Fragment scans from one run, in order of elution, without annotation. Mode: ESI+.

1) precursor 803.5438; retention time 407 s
M 10-30% at m/z 137.0561, 181.0834, 209.0787, 211.0955, 311.1453, 572.3896.
S 30-70% at m/z 184.0724, 255.1192, 414.2682.
Vs above 70% of base peak at m/z 413.2670.

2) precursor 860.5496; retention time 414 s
W below 10% at m/z 804.4856, 805.4884, 858.5357.
Vs above 70% of base peak at m/z 860.5501.

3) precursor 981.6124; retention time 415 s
W below 10% at m/z 123.0403, 137.0541, 195.1007, 209.0795, 253.1025, 311.1406, 597.4572, 699.3578, 700.3608.
Vs above 70% of base peak at m/z 981.6108.

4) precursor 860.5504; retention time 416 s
W below 10% at m/z 804.4858, 805.4944, 858.5350.
Vs above 70% of base peak at m/z 860.5505.

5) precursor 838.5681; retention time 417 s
M 10-30% at m/z 338.1393, 374.1598, 403.1588.
S 30-70% at m/z 356.1478, 384.1455, 420.1668, 448.1620, 458.2180, 514.2810.
Vs above 70% of base peak at m/z 402.1556.

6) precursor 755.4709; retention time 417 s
W below 10% at m/z 123.0395, 181.0825, 184.0749, 209.0788, 753.4610.
M 10-30% at m/z 137.0566, 237.1072, 301.0731, 319.0820.
Vs above 70% of base peak at m/z 755.4711.

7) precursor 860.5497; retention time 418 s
W below 10% at m/z 802.4716, 803.4739, 804.4865, 805.4905.
S 30-70% at m/z 858.5351.
Vs above 70% of base peak at m/z 860.5503.

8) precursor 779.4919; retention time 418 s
W below 10% at m/z 123.0423, 184.0710, 195.0970, 209.0779, 255.1179, 721.4240, 723.4323, 724.4317.
M 10-30% at m/z 777.4775.
Vs above 70% of base peak at m/z 779.4923.

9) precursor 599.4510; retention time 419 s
W below 10% at m/z 123.0410, 181.0832, 195.0992, 209.0779, 253.1052, 295.1498, 319.2242, 329.1575.
M 10-30% at m/z 597.4489.
Vs above 70% of base peak at m/z 599.4520.

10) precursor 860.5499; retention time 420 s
W below 10% at m/z 123.0411, 137.0559, 195.0979, 255.1192, 415.1722, 471.2386, 527.2979, 804.4830.
M 10-30% at m/z 858.5331.
Vs above 70% of base peak at m/z 860.5506.

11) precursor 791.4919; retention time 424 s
W below 10% at m/z 122.0953, 123.0412, 255.1169, 267.1196, 279.1538, 387.1949, 661.3589, 735.4297, 736.4345.
Vs above 70% of base peak at m/z 791.4921.

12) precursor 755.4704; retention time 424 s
W below 10% at m/z 123.0405, 137.0560, 184.0723, 197.0777, 209.0796, 251.1243, 255.1183, 329.1556, 699.4092.
Vs above 70% of base peak at m/z 755.4708.

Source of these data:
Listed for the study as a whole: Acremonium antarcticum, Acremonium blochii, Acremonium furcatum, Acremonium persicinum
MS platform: impact HD
Preparation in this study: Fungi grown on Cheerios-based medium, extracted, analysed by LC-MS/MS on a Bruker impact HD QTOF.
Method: LC-MS/MS, Bruker impact HD
Medium: Cheerios-based medium
Title: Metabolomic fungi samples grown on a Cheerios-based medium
